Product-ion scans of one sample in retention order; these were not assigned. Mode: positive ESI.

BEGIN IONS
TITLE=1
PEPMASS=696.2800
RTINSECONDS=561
325.796 5
398.786 9
528.937 7
547.198 6
569.708 12
628.682 11
678.879 100
END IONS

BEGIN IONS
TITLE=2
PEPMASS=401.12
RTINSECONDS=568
220.753 15
243.014 5
251.307 19
264.799 9
295.851 6
383.953 100
END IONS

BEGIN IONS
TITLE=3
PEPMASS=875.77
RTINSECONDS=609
747.148 31
761.240 100
761.892 26
803.540 16
817.788 50
END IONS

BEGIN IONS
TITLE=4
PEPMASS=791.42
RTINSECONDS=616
360.223 4
458.683 13
583.346 6
589.135 9
596.599 12
597.585 17
605.618 7
606.512 16
608.420 14
611.010 21
619.504 6
624.337 13
628.866 4
655.131 14
655.787 9
669.413 42
670.643 10
671.851 4
676.593 33
685.174 9
689.343 28
697.483 13
703.034 48
703.858 6
706.167 7
710.180 14
711.866 28
722.824 4
726.093 100
734.903 19
747.013 9
777.235 15
END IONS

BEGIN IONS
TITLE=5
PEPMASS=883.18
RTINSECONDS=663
589.028 7
607.178 4
635.114 31
637.130 15
663.085 100
681.102 19
855.124 9
865.168 20
END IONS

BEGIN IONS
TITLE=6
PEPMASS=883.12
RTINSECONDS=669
460.225 5
508.945 5
560.831 4
588.872 16
603.843 9
618.927 7
635.166 7
637.053 24
645.364 10
663.173 100
681.013 21
688.214 4
701.970 7
705.703 7
814.507 4
864.996 25
END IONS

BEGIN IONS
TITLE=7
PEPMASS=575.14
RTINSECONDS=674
212.758 23
266.947 5
294.816 6
334.951 6
362.875 20
506.849 100
END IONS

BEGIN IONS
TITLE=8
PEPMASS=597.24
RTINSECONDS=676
382.090 9
437.064 57
527.061 100
END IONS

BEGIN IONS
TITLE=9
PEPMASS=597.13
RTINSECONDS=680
382.095 9
437.058 56
527.065 100
END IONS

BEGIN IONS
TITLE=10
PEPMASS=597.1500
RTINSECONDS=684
382.096 7
437.037 59
527.049 100
END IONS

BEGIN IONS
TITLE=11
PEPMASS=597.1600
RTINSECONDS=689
382.021 10
436.985 75
526.997 100
END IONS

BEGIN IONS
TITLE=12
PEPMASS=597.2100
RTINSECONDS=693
381.894 12
437.037 65
527.037 100
END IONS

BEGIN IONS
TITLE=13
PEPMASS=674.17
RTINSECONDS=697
214.815 11
311.888 100
362.720 5
459.038 9
605.851 61
END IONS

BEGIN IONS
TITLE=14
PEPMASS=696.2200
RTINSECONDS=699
536.154 45
626.133 100
END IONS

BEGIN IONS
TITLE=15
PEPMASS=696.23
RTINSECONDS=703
536.140 54
626.139 100
END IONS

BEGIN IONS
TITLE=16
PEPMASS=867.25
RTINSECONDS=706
379.057 5
405.077 5
431.073 4
461.810 10
573.050 25
578.075 4
591.091 9
635.174 26
637.177 100
663.088 76
672.058 19
681.130 5
690.041 28
821.144 9
839.070 30
849.099 48
END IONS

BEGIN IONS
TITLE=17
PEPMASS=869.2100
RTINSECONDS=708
371.102 7
372.024 4
379.006 7
380.046 5
404.955 12
406.077 11
461.902 6
462.891 8
549.139 9
564.120 5
572.893 9
573.942 30
575.026 13
588.102 6
592.001 10
597.102 4
620.203 6
635.165 5
636.221 23
637.174 37
638.160 100
639.223 19
663.067 16
664.085 67
665.002 9
671.861 5
673.016 41
674.047 4
682.076 7
690.054 9
691.092 26
822.209 11
840.118 47
841.082 4
850.068 62
851.142 23
END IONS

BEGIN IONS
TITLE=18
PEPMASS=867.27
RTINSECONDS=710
379.065 7
405.117 5
461.906 8
563.080 5
573.059 31
587.129 5
591.056 8
619.122 5
635.150 30
637.146 100
663.076 74
672.076 17
681.112 5
690.050 22
821.102 7
839.094 29
849.095 55
END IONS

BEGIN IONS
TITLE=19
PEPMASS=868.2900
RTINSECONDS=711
370.973 4
379.076 6
404.992 9
461.886 13
548.033 5
573.068 25
574.043 8
591.108 8
619.118 6
635.156 24
636.189 6
637.172 100
638.149 24
645.176 5
663.068 67
664.100 13
672.015 19
690.112 23
820.978 9
822.109 6
839.177 25
840.102 9
849.108 52
850.151 19
END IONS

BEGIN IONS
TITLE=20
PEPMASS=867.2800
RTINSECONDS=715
379.029 8
405.090 9
461.938 6
563.067 6
573.015 25
587.118 4
591.055 11
619.157 5
635.204 27
637.115 100
663.084 73
672.098 19
681.107 8
690.073 19
821.113 8
839.127 26
849.121 47
END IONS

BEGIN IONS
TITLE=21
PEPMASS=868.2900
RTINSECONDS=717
379.050 5
404.892 7
461.858 14
502.994 6
548.084 7
562.928 6
573.050 31
574.083 10
591.078 11
619.189 5
635.189 22
637.156 100
638.190 24
663.082 72
664.121 13
672.113 18
681.118 8
690.032 22
782.048 5
821.190 8
839.092 26
840.133 5
849.126 59
850.130 23
END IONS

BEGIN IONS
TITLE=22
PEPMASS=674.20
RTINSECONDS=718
214.817 11
311.909 100
362.969 5
458.720 4
605.919 75
END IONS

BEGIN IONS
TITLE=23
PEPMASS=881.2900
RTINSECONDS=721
379.033 6
385.073 4
405.128 7
461.885 11
545.056 4
562.142 6
563.116 7
573.013 29
588.019 5
591.004 7
633.238 6
649.214 28
651.179 100
659.290 5
677.115 77
686.147 18
695.149 6
704.093 23
835.134 9
853.114 24
863.122 44
END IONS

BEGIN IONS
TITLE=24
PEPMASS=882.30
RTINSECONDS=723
379.034 6
405.052 6
461.886 8
517.067 4
562.050 7
563.015 4
573.020 26
574.030 6
587.950 4
590.967 5
601.074 5
649.140 27
650.296 6
651.221 100
652.242 19
659.119 6
677.104 73
678.064 17
686.097 17
695.151 7
704.074 22
835.223 8
853.141 38
854.062 5
863.128 37
864.160 15
END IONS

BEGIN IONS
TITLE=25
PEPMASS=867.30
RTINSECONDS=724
405.070 7
461.833 8
572.955 27
586.825 5
635.089 26
636.245 5
637.098 100
663.012 55
672.089 17
681.113 5
690.061 20
821.037 10
839.061 22
849.109 53
END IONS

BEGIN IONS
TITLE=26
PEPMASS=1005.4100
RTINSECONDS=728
724.240 7
727.226 13
745.212 10
844.278 11
870.211 5
888.169 100
906.147 19
961.231 12
987.310 58
988.273 14
END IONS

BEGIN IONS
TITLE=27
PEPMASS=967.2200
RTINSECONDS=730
444.860 4
749.214 12
750.164 42
767.192 26
768.055 100
848.904 6
END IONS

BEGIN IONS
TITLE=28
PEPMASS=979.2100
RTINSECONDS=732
504.150 9
542.015 4
580.910 5
583.978 4
585.898 5
690.963 16
697.801 8
719.031 12
763.150 72
781.017 100
798.819 8
817.931 6
880.131 10
891.034 5
908.831 4
935.224 5
936.526 9
952.030 4
961.215 10
962.369 5
963.348 6
END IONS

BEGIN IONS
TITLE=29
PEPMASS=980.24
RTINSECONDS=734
403.745 9
404.806 13
459.799 6
529.368 5
541.994 20
543.146 24
563.468 5
571.159 21
572.086 8
581.857 8
620.841 14
629.121 4
673.876 4
683.964 6
692.113 29
693.001 5
701.434 16
710.413 7
719.052 11
720.072 30
746.205 7
755.304 5
764.117 57
780.954 23
782.075 100
800.116 7
818.068 8
819.016 13
829.348 6
862.040 9
863.028 36
880.998 14
882.219 5
936.233 7
962.267 27
963.157 14
END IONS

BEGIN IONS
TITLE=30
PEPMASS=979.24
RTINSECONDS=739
308.970 7
334.184 5
403.963 18
413.120 11
418.287 8
420.101 17
431.093 14
458.987 6
542.034 11
577.088 5
582.093 8
670.971 7
683.249 12
691.091 4
701.443 6
715.392 15
716.375 11
718.927 25
762.647 18
763.254 49
779.639 9
781.003 100
782.186 36
818.200 5
880.409 14
892.470 26
933.146 12
935.374 16
942.899 18
951.030 20
960.742 17
END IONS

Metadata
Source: Microcystis aeruginosa
MS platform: LCQ Classic
Dataset: Microcystis aeruginosa
Tags: proteomics
